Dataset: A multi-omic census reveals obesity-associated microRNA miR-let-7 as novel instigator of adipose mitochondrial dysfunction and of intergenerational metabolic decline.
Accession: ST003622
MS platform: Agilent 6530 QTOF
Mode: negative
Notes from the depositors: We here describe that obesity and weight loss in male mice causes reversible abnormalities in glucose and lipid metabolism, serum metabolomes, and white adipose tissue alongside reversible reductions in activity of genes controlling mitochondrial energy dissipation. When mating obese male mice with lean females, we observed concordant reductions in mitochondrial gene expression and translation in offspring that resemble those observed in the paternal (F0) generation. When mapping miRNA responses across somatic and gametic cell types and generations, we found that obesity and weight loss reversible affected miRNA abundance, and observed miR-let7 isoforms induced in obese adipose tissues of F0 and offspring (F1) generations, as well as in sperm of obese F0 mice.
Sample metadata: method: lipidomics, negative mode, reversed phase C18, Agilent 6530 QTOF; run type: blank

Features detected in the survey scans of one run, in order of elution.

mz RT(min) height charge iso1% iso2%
862.518 3.90 9.5e2 - - -
657.365 3.91 1.7e3 1 50 -
685.395 3.91 1.5e3 1 57 -
383.321 3.91 1.1e3 - - -
146.972 3.92 1.2e3 - - -
347.154 3.92 9.3e2 - - -
223.145 3.93 1.4e3 - - -
195.084 3.95 1.4e3 - - -
159.082 3.95 1.2e3 - - -
209.008 3.96 1.5e3 - - -
155.004 3.96 1.7e3 - - -
291.203 3.96 1.4e3 - - -
283.043 3.96 1.3e3 - - -
197.054 3.97 1.6e3 - - -
118.973 3.98 9.1e2 - - -
181.072 3.99 1.4e3 - - -
283.037 3.99 1.3e3 - - -
96.971 4.00 1.1e3 - - -
217.125 4.01 1.6e3 - - -
160.978 4.01 1.5e3 - - -
505.002 4.01 9.6e2 - - -
253.034 4.02 1.2e3 - - -
269.096 4.02 9.7e2 - - -
171.103 4.05 1.4e3 - - -
321.004 4.05 1.4e3 - - -
423.151 4.05 1.3e3 - - -
441.005 4.06 1.1e3 - - -
309.279 4.06 9.5e2 - - -
217.168 4.06 9.8e2 - - -
221.005 4.07 1.1e3 - - -
403.007 4.07 9.8e2 - - -
269.091 4.07 9.6e2 - - -
297.085 4.08 9.3e2 - - -
171.104 4.10 1.3e3 - - -
216.938 4.10 1.1e3 - - -
158.942 4.11 1.6e3 - - -
791.022 4.11 1.3e3 - - -
146.975 4.11 1.3e3 - - -
255.019 4.11 9.2e2 - - -
454.121 4.11 1.6e3 - - -
219.010 4.11 1.4e3 - - -
98.944 4.11 1.0e3 - - -
218.938 4.11 9.3e2 - - -
219.006 4.12 1.1e3 - - -
521.384 4.12 1.1e3 - - -
401.135 4.13 1.3e3 - - -
381.235 4.13 9.2e2 - - -
337.233 4.14 1.7e3 - - -
159.081 4.14 1.4e3 - - -
417.319 4.14 9.7e2 - - -
441.254 4.14 9.7e2 - - -
321.003 4.14 9.1e2 - - -
444.985 4.15 1.0e3 - - -
390.295 4.15 9.4e2 - - -
441.001 4.16 9.7e2 - - -
430.162 4.16 1.2e3 - - -
255.014 4.18 9.9e2 - - -
158.941 4.19 1.4e3 - - -
403.124 4.19 1.1e3 - - -
146.972 4.20 1.4e3 - - -
195.995 4.20 1.2e3 - - -
155.006 4.21 1.4e3 - - -
280.983 4.21 1.1e3 - - -
171.138 4.21 1.1e3 - - -
291.204 4.22 1.4e3 - - -
181.074 4.22 1.4e3 - - -
403.126 4.22 1.1e3 - - -
388.033 4.24 1.6e3 - - -
209.010 4.24 1.3e3 - - -
285.183 4.24 1.0e3 - - -
157.089 4.24 9.7e2 - - -
203.027 4.24 9.3e2 - - -
223.144 4.26 1.3e3 - - -
305.161 4.26 1.1e3 - - -
181.076 4.26 1.1e3 - - -
171.138 4.26 9.5e2 - - -
504.998 4.26 9.1e2 - - -
219.007 4.27 1.4e3 - - -
340.128 4.27 1.3e3 - - -
283.036 4.27 1.2e3 - - -
221.007 4.28 1.1e3 - - -
285.185 4.28 1.1e3 - - -
352.216 4.28 1.1e3 - - -
505.003 4.29 1.2e3 - - -
160.064 4.29 1.1e3 - - -
403.120 4.29 9.6e2 - - -
495.367 4.30 1.4e3 - - -
269.095 4.30 9.6e2 - - -
381.238 4.30 9.4e2 - - -
158.942 4.30 1.7e3 - - -
321.007 4.31 1.2e3 - - -
203.031 4.31 9.5e2 - - -
155.003 4.32 1.4e3 - - -
311.175 4.32 1.3e3 - - -
155.032 4.32 9.1e2 - - -
219.008 4.33 1.5e3 - - -
401.139 4.33 1.0e3 - - -
377.098 4.34 9.2e2 - - -
441.257 4.35 1.2e3 - - -
98.945 4.35 1.0e3 - - -
455.106 4.35 9.5e2 - - -
470.035 4.35 9.3e2 - - -
157.124 4.35 9.1e2 - - -
475.209 4.35 9.2e2 - - -
197.053 4.36 1.5e3 - - -
146.971 4.36 1.5e3 - - -
467.306 4.36 9.4e2 - - -
138.024 4.38 1.5e3 - - -
181.074 4.38 1.2e3 - - -
455.110 4.38 1.1e3 - - -
417.325 4.38 9.4e2 - - -
381.237 4.39 1.1e3 - - -
209.008 4.40 1.3e3 - - -
656.892 4.40 1.0e3 - - -
441.002 4.40 9.6e2 - - -
283.038 4.40 1.4e3 - - -
285.182 4.40 1.0e3 - - -
280.985 4.40 9.6e2 - - -
362.986 4.41 1.2e3 - - -
134.048 4.41 1.0e3 - - -
155.008 4.42 1.4e3 - - -
300.012 4.42 1.3e3 - - -
311.172 4.42 1.1e3 - - -
403.124 4.42 1.1e3 - - -
98.941 4.42 9.4e2 - - -
198.023 4.42 9.3e2 - - -
983.011 4.43 1.3e3 - - -
253.035 4.43 1.3e3 - - -
146.976 4.44 1.2e3 - - -
393.298 4.44 9.5e2 - - -
227.204 4.45 1.7e3 - - -
475.213 4.45 1.0e3 - - -
365.037 4.45 9.3e2 - - -
382.016 4.45 1.0e3 - - -
240.979 4.47 9.6e2 - - -
146.972 4.48 1.4e3 - - -
987.619 4.48 1.0e3 1 69 -
155.003 4.49 1.4e3 - - -
464.018 4.49 1.1e3 - - -
157.124 4.49 1.0e3 - - -
171.136 4.49 9.1e2 - - -
203.031 4.50 1.3e3 - - -
157.085 4.50 9.7e2 - - -
269.093 4.50 9.5e2 - - -
956.978 4.50 1.5e3 - - -
253.039 4.50 1.3e3 - - -
669.007 4.50 1.2e3 - - -
744.990 4.50 1.0e3 - - -
98.944 4.50 9.5e2 - - -
171.101 4.51 1.4e3 - - -
913.580 4.52 1.0e3 1 49 -
587.005 4.53 1.2e3 - - -
505.006 4.53 1.2e3 - - -
221.003 4.54 1.3e3 - - -
253.035 4.54 1.2e3 - - -
269.090 4.54 9.9e2 - - -
403.123 4.54 1.2e3 - - -
401.138 4.54 1.1e3 - - -
403.008 4.55 1.1e3 - - -
202.034 4.56 1.1e3 - - -
321.005 4.56 9.6e2 - - -
226.984 4.56 9.6e2 - - -
277.188 4.57 1.5e3 - - -
240.981 4.57 1.0e3 - - -
209.008 4.58 1.6e3 - - -
411.350 4.58 1.2e3 - - -
180.977 4.59 1.0e3 - - -
337.230 4.59 1.4e3 - - -
325.188 4.59 9.2e2 - - -
146.975 4.60 1.3e3 - - -
382.013 4.60 1.2e3 - - -
280.983 4.60 1.2e3 - - -
311.176 4.60 1.1e3 - - -
216.940 4.60 1.0e3 - - -
455.111 4.61 1.0e3 - - -
255.013 4.61 9.2e2 - - -
482.153 4.62 1.1e3 - - -
444.984 4.62 1.1e3 - - -
221.007 4.63 1.1e3 - - -
423.140 4.64 1.1e3 - - -
285.184 4.64 1.1e3 - - -
520.967 4.64 9.2e2 - - -
340.132 4.64 9.5e2 - - -
118.973 4.64 9.1e2 - - -
441.004 4.65 1.1e3 - - -
223.144 4.66 1.4e3 - - -
311.173 4.66 1.1e3 - - -
269.091 4.66 9.2e2 - - -
195.090 4.67 1.4e3 - - -
377.096 4.67 9.3e2 - - -
335.038 4.68 1.4e3 - - -
300.015 4.69 1.5e3 - - -
401.139 4.69 1.1e3 - - -
171.138 4.69 9.2e2 - - -
395.246 4.69 9.9e2 - - -
159.114 4.69 9.3e2 - - -
417.040 4.70 1.2e3 - - -
417.332 4.70 1.1e3 - - -
375.182 4.70 9.3e2 - - -
337.233 4.71 1.6e3 - - -
181.074 4.71 1.3e3 - - -
253.034 4.71 1.3e3 - - -
203.030 4.71 1.1e3 - - -
233.035 4.72 1.7e3 - - -
305.218 4.72 1.5e3 - - -
159.080 4.72 1.3e3 - - -
951.576 4.72 1.1e3 1 74 55
619.021 4.73 1.1e3 - - -
751.009 4.73 1.0e3 - - -
180.979 4.74 1.0e3 - - -
449.004 4.74 1.0e3 - - -
297.250 4.74 1.0e3 - - -
202.035 4.76 1.1e3 - - -
217.167 4.76 9.4e2 - - -
269.094 4.78 1.1e3 - - -
441.254 4.78 9.4e2 - - -
485.010 4.78 9.3e2 - - -
284.272 4.78 1.1e3 - - -
216.937 4.78 1.1e3 - - -
157.126 4.78 1.0e3 - - -
475.216 4.78 9.1e2 - - -
171.102 4.79 1.4e3 - - -
227.203 4.80 1.1e3 - - -
155.005 4.81 1.7e3 - - -
397.231 4.81 1.5e3 - - -
325.313 4.81 1.3e3 - - -
241.222 4.81 1.1e3 - - -
403.129 4.81 1.0e3 - - -
234.979 4.81 9.7e2 - - -
417.326 4.82 1.1e3 - - -
118.973 4.82 9.9e2 - - -
179.060 4.83 1.4e3 - - -
280.985 4.83 1.0e3 - - -
297.250 4.83 9.8e2 - - -
197.051 4.83 1.7e3 - - -
520.910 4.83 1.1e3 - - -
203.029 4.83 1.1e3 - - -
384.944 4.83 1.0e3 - - -
505.002 4.83 9.5e2 - - -
337.228 4.84 1.2e3 - - -
423.147 4.86 1.5e3 - - -
283.037 4.86 1.4e3 - - -
444.987 4.86 1.3e3 - - -
401.142 4.86 1.1e3 - - -
382.017 4.86 1.0e3 - - -
403.124 4.86 9.8e2 - - -
441.254 4.86 9.3e2 - - -
269.251 4.87 1.3e3 - - -
195.995 4.87 1.1e3 - - -
785.007 4.88 1.3e3 - - -
417.041 4.88 1.1e3 - - -
339.328 4.88 9.9e2 - - -
219.009 4.89 1.2e3 - - -
455.016 4.90 1.6e3 1 29 -
321.006 4.90 1.1e3 - - -
417.329 4.90 1.0e3 - - -
253.036 4.91 1.4e3 - - -
401.137 4.91 1.1e3 - - -
415.309 4.92 1.6e3 - - -
455.108 4.92 1.1e3 - - -
867.005 4.93 9.6e2 - - -
155.004 4.93 1.4e3 - - -
146.975 4.93 1.2e3 - - -
180.977 4.93 9.4e2 - - -
223.144 4.94 1.4e3 - - -
403.127 4.94 1.2e3 - - -
283.042 4.95 1.3e3 - - -
159.080 4.95 1.2e3 - - -
280.982 4.95 1.0e3 - - -
375.182 4.95 1.0e3 - - -
475.217 4.97 1.0e3 - - -
449.002 4.98 1.0e3 - - -
217.166 4.98 9.5e2 - - -
255.016 4.98 1.1e3 - - -
160.981 4.99 1.4e3 - - -
234.981 4.99 1.1e3 - - -
401.141 4.99 9.3e2 - - -
335.038 5.02 1.6e3 - - -
485.010 5.02 9.3e2 - - -
269.249 5.03 1.3e3 - - -
202.038 5.03 1.2e3 - - -
291.202 5.03 1.7e3 - - -
478.990 5.03 9.1e2 - - -
155.008 5.04 1.5e3 - - -
282.254 5.04 1.5e3 - - -
441.250 5.04 1.1e3 - - -
403.128 5.04 1.0e3 - - -
520.966 5.04 1.0e3 - - -
504.998 5.04 1.0e3 - - -
577.447 5.05 1.3e3 1 42 -
146.972 5.05 1.2e3 - - -
374.999 5.06 1.5e3 - - -
337.232 5.06 1.3e3 - - -
410.317 5.06 1.0e3 - - -
160.979 5.07 1.4e3 - - -
269.091 5.07 9.5e2 - - -
439.380 5.07 1.2e3 - - -
240.981 5.07 9.4e2 - - -
423.148 5.08 1.3e3 - - -
417.041 5.08 1.2e3 - - -
792.856 5.08 9.3e2 - - -
352.217 5.09 1.1e3 - - -
455.104 5.09 9.5e2 - - -
180.975 5.09 9.3e2 - - -
305.222 5.10 1.5e3 - - -
401.136 5.10 1.1e3 - - -
195.092 5.11 1.4e3 - - -
134.051 5.11 1.2e3 - - -
159.080 5.12 1.4e3 - - -
983.016 5.12 1.1e3 - - -
181.077 5.12 1.2e3 - - -
284.272 5.12 1.2e3 - - -
221.004 5.12 1.1e3 - - -
146.975 5.13 1.2e3 - - -
401.140 5.14 1.0e3 - - -
118.974 5.15 9.4e2 - - -
197.055 5.16 1.3e3 - - -
269.091 5.17 1.1e3 - - -
155.004 5.17 1.4e3 - - -
417.323 5.17 1.2e3 - - -
403.123 5.17 1.1e3 - - -
171.137 5.17 9.2e2 - - -
221.003 5.19 1.7e3 - - -
797.038 5.20 1.1e3 - - -
277.187 5.21 1.5e3 - - -
202.035 5.21 1.1e3 - - -
321.005 5.22 1.2e3 - - -
441.003 5.22 1.2e3 - - -
311.171 5.22 1.1e3 - - -
347.151 5.22 1.1e3 - - -
441.257 5.22 1.0e3 - - -
337.230 5.23 1.3e3 - - -
98.944 5.24 9.5e2 - - -
300.013 5.25 1.5e3 - - -
483.145 5.26 9.2e2 - - -
217.165 5.27 1.0e3 - - -
305.161 5.27 1.3e3 - - -
202.038 5.27 1.2e3 - - -
195.996 5.27 1.1e3 - - -
449.005 5.27 1.1e3 - - -
255.015 5.27 1.1e3 - - -
179.060 5.29 1.3e3 - - -
134.050 5.30 1.1e3 - - -
613.005 5.30 1.0e3 - - -
233.035 5.31 1.5e3 - - -
520.911 5.31 9.2e2 - - -
160.976 5.32 1.4e3 - - -
873.022 5.32 9.1e2 - - -
401.137 5.32 1.0e3 - - -
337.234 5.33 1.2e3 - - -
382.016 5.34 1.0e3 - - -
282.256 5.36 1.7e3 - - -
283.042 5.36 1.4e3 - - -
305.167 5.36 1.1e3 - - -
485.011 5.36 1.0e3 - - -
221.006 5.37 1.1e3 - - -
138.023 5.39 1.3e3 - - -
283.035 5.41 1.6e3 - - -
566.452 5.42 1.3e3 - - -
255.022 5.42 1.2e3 - - -
284.270 5.42 1.1e3 - - -
202.034 5.43 1.2e3 - - -
155.002 5.44 1.3e3 - - -
337.234 5.44 1.3e3 - - -
567.008 5.44 9.7e2 - - -
305.219 5.45 1.7e3 - - -
285.184 5.46 1.3e3 - - -
227.202 5.46 9.9e2 - - -
455.107 5.46 1.1e3 - - -
253.034 5.48 1.2e3 - - -
269.091 5.49 9.6e2 - - -
401.140 5.50 1.3e3 - - -
146.974 5.50 1.2e3 - - -
195.995 5.50 9.4e2 - - -
155.009 5.51 1.4e3 - - -
321.009 5.51 1.2e3 - - -
669.007 5.51 1.2e3 - - -
867.004 5.51 9.6e2 - - -
340.130 5.53 1.2e3 - - -
482.159 5.53 1.1e3 - - -
441.255 5.53 1.0e3 - - -
613.006 5.53 1.0e3 - - -
751.010 5.55 9.9e2 - - -
155.005 5.56 1.5e3 - - -
98.945 5.56 9.7e2 - - -
121.035 5.56 1.6e3 - - -
283.037 5.56 1.5e3 - - -
417.039 5.56 1.2e3 - - -
362.985 5.57 1.3e3 - - -
234.979 5.57 1.1e3 - - -
482.154 5.58 1.3e3 - - -
227.207 5.58 1.1e3 - - -
403.129 5.58 1.1e3 - - -
155.033 5.58 9.2e2 - - -
375.181 5.58 9.1e2 - - -
171.135 5.58 9.1e2 - - -
223.141 5.59 1.6e3 - - -
138.024 5.59 1.4e3 - - -
203.029 5.59 9.3e2 - - -
423.143 5.60 1.3e3 - - -
